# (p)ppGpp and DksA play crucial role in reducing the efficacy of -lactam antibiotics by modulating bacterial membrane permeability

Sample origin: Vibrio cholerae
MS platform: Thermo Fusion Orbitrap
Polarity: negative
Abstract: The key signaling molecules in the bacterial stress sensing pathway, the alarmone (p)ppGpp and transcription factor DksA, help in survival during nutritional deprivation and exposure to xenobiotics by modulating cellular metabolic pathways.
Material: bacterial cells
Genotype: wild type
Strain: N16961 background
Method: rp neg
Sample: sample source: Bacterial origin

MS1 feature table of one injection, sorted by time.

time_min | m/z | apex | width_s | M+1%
13.53 | 535.0850 | 6.4e3 | 36 | -
13.53 | 110.0246 | 4.3e3 | 19 | -
13.53 | 244.9856 | 3.8e3 | 48 | -
13.53 | 222.9848 | 3.4e3 | 9 | -
13.53 | 126.0307 | 3.0e3 | 12 | -
13.53 | 456.8787 | 2.8e3 | 23 | -
13.56 | 196.9438 | 1.2e4 | 18 | -
13.56 | 184.9856 | 4.2e3 | 27 | -
13.56 | 138.9067 | 3.3e3 | 12 | -
13.56 | 218.9314 | 3.0e3 | 45 | -
13.59 | 91.0145 | 1.3e4 | 23 | -
13.59 | 88.0119 | 3.5e3 | 16 | -
13.59 | 262.9117 | 3.2e3 | 11 | -
13.62 | 282.9410 | 4.0e3 | 39 | -
13.62 | 203.8444 | 3.8e3 | 23 | -
13.62 | 443.8315 | 2.9e3 | 14 | -
13.65 | 90.9954 | 9.5e3 | 7 | -
13.65 | 617.2253 | 4.0e3 | 57 | -
13.65 | 107.9936 | 3.1e3 | 23 | -
13.65 | 204.9567 | 3.1e3 | 19 | -
13.65 | 232.9350 | 2.7e3 | 19 | -
13.68 | 135.0503 | 3.2e3 | 12 | -
13.71 | 171.1026 | 3.5e3 | 16 | -
13.74 | 159.9818 | 4.0e3 | 18 | -
13.74 | 146.0457 | 3.6e3 | 18 | -
13.74 | 74.0245 | 3.3e3 | 9 | -
13.74 | 174.8284 | 3.1e3 | 11 | -
13.74 | 162.8933 | 2.6e3 | 12 | -
13.77 | 90.9939 | 1.2e4 | 11 | -
13.77 | 200.9653 | 2.8e3 | 12 | -
13.77 | 238.9571 | 2.4e3 | 14 | -
13.80 | 112.9991 | 1.6e4 | 78 | -
13.80 | 388.8740 | 3.8e3 | 19 | -
13.80 | 258.8192 | 3.6e3 | 36 | -
13.83 | 229.9372 | 4.2e3 | 32 | -
13.86 | 184.9159 | 3.9e3 | 25 | -
